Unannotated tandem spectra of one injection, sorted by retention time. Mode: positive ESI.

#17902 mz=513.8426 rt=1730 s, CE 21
202.077 999
203.085 247
454.898 178
312.861 169
313.271 153

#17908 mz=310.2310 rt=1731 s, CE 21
310.231 999
202.078 817
207.185 594
125.108 340
129.942 232
88.105 181

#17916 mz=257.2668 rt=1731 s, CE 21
257.267 999
102.024 76
70.061 62

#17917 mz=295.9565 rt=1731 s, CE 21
207.186 999
125.107 501
90.977 361
185.169 173
217.809 151
248.310 145
103.959 144
262.018 126

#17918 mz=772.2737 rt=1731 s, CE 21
216.509 999
97.426 890
96.698 882
488.625 881
180.649 876
125.399 827
92.470 779

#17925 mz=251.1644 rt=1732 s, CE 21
203.085 999
251.164 515
223.075 219
128.957 119
54.020 113
138.141 109
57.079 108

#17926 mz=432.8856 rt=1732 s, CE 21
203.086 999
432.884 186
98.984 139
87.878 129
148.128 120

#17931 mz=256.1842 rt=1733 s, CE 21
256.184 999
194.009 134
68.055 17
125.916 16
200.200 16

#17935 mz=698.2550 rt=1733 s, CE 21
698.256 999
221.084 562
239.095 427
369.121 357
149.045 263
225.042 237
299.061 230
295.103 218
620.763 200
338.321 193
199.803 192
597.035 184
488.675 175
316.205 167

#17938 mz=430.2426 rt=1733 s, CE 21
158.964 999
430.242 872
98.984 471
91.089 445
101.941 373
225.930 365

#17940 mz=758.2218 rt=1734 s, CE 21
758.221 999
299.062 255
359.028 155
415.036 124
355.071 118
429.089 112
281.051 106
239.095 67
503.107 66
344.976 48
149.045 45
295.103 38
341.018 38
221.085 37
225.043 36
167.055 33
285.010 23
349.261 22
642.157 22
288.702 21
187.796 20
206.806 20
103.020 20
102.924 19
352.988 19
95.090 18
204.757 17

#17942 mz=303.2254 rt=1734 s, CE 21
203.085 999
102.128 500
84.983 143
189.021 141
217.068 135
146.849 134
100.130 130
84.013 128
181.028 124

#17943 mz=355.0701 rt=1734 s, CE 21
355.070 999
203.085 667
285.009 182
73.047 151
260.809 86

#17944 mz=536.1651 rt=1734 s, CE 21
203.085 999
536.166 566
299.062 293
415.037 186
295.071 170
520.745 146
281.051 132
195.241 130
97.944 124
103.859 123

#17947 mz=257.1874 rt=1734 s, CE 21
257.187 999
195.012 116
122.108 103
168.802 94
203.152 93

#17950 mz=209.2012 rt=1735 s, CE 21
209.201 999
202.067 39
52.909 24
60.009 20
66.920 18
199.045 17

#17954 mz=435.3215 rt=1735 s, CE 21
255.133 999
272.806 979
421.719 964
154.847 923

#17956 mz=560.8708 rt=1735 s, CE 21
99.096 999
327.206 999
158.963 960
288.975 946
375.708 943
536.140 922

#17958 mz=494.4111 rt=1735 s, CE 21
78.888 999
484.570 990
492.559 948
54.207 902

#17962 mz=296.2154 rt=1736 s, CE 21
296.215 999
207.186 390
125.107 141
90.977 115
99.085 53

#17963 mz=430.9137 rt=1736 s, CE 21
203.085 999
158.964 621
98.984 311
202.758 149
370.941 146
163.888 141
82.969 140
85.054 140
77.922 137
85.953 132
146.942 132

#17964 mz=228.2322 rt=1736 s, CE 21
228.232 999
110.991 68
71.901 68
103.906 67

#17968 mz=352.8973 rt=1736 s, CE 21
59.750 999
71.794 977
164.422 945
132.513 936
73.145 899
79.593 848
171.869 843
351.294 837
147.498 833
160.878 830
148.562 829
51.482 820
147.710 793

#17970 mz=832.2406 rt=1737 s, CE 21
832.241 999
355.070 624
299.062 279
415.037 149
239.095 116
221.085 82
281.051 65
167.055 64
285.011 60
137.818 58
748.209 58
149.045 58
359.029 58
555.594 56
362.700 53
465.391 49

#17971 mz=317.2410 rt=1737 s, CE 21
102.127 999
299.162 232
54.902 194
82.046 189

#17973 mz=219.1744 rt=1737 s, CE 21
219.174 999
203.085 278
55.043 64
206.079 51

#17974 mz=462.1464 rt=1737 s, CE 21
69.974 999
57.922 932
52.942 917
280.238 906
87.077 840

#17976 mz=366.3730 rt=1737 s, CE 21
366.373 999
296.862 232
63.000 207
180.057 200
81.074 186
89.052 181

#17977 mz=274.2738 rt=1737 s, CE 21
274.274 999
245.603 166
50.131 158
165.841 154
158.622 153
78.899 150
136.799 143

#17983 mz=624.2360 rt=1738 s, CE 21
624.237 999
221.085 827
295.103 630
239.095 512
428.675 388
618.439 376
106.957 372
65.907 365
369.120 352

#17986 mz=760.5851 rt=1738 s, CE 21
299.061 999
184.073 981
760.585 630
301.059 593
505.106 458
300.062 379
431.088 328
239.096 300
282.052 294
357.069 284
149.045 281
281.051 276
355.071 254
430.088 252
417.034 233
359.027 225
429.090 208
624.976 202
341.019 188
217.976 182
599.144 174
268.311 170
270.296 167
161.887 154

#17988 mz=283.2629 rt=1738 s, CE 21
283.264 999
133.086 524
62.892 353
76.972 344
233.973 335
137.882 334
129.102 323
168.095 321
233.958 317
89.060 309
52.024 307

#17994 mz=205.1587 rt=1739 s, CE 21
205.159 999
203.085 934
149.023 430
57.070 116
192.803 110
96.922 102

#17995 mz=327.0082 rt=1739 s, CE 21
98.984 999
175.099 753
50.925 739
79.051 715

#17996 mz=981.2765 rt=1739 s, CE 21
384.085 999
133.089 951
280.960 924
330.772 916
311.923 888
428.804 852
262.832 842

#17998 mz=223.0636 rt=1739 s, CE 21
223.064 999
203.085 967
149.023 241
54.973 167
136.984 154
110.088 152
176.898 140
145.101 139
60.979 132

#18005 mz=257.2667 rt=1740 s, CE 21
257.267 999
195.013 84
202.109 69
68.982 66
56.941 64
114.065 60
185.840 58
68.020 56

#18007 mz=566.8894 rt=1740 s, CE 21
203.085 999
395.207 161
265.061 140
208.838 135
66.086 134
488.364 130
91.026 130
238.904 127

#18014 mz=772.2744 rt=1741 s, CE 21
202.078 999
772.275 303
668.130 222
203.085 205
516.217 186
140.916 176
228.131 174
640.352 172

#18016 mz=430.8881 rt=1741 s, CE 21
202.077 999
158.964 605
430.886 211
98.984 200
415.696 195
208.954 182
55.920 175
131.995 166
153.140 154
123.082 142

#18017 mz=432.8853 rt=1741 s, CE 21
202.078 999
203.082 266
106.883 200
288.299 176
285.277 175
138.142 161
126.946 160
202.166 155

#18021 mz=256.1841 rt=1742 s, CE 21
256.184 999
194.009 130
202.078 84
73.072 15

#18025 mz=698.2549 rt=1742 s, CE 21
698.254 999
202.078 512
239.095 440
295.103 301
221.084 295
225.043 283
369.122 185
149.045 171
203.086 166
353.371 153
600.403 150
144.120 141
676.741 137
160.143 131
190.096 128

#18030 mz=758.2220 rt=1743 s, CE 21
758.221 999
299.062 290
359.028 187
429.088 186
355.070 183
503.107 144
415.036 140
202.078 108
281.052 94
221.084 82
341.017 80
239.095 72
225.043 55
167.056 53
149.044 51
344.976 34
184.074 33
285.010 32
292.335 23
94.023 23
165.183 23

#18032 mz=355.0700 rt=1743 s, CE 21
355.070 999
202.077 392
285.010 163
203.085 139
73.047 119
296.918 102
112.001 101
245.984 99
151.114 93
276.116 92

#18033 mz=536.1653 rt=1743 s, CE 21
202.077 999
536.165 641
299.062 390
281.051 344
415.035 181
235.051 168
194.769 165
294.241 162
192.139 152
74.905 149

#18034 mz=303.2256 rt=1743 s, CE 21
202.078 999
102.128 366
233.928 178
157.925 175
142.819 166
54.016 159
61.982 154

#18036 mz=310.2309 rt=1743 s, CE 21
202.078 999
310.231 783
207.185 503
77.951 197
194.129 188
193.969 183
85.932 176
116.048 172
246.825 171

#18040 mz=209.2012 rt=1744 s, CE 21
209.201 999
203.086 109
122.914 20

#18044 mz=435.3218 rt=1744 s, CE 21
201.067 999
134.909 773
133.946 751
65.972 747
167.888 742
382.783 740
58.919 699

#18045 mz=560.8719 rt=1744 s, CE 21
158.964 999
284.797 684
469.344 674
64.041 670
131.858 617
288.920 604
63.080 590
375.072 589
143.925 549

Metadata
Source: Homo sapiens; human cytomegalovirus
Mass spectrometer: Thermo Orbitrap Exploris 240
Preparation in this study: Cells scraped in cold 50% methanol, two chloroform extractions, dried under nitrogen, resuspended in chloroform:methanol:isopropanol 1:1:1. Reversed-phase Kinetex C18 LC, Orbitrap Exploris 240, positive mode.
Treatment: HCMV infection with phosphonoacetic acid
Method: positive mode, reversed phase C18
Time: 72 hours post infection
Strain: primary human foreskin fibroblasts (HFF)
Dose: 100 ug/mL
Material: cultured primary fibroblast cells
Project: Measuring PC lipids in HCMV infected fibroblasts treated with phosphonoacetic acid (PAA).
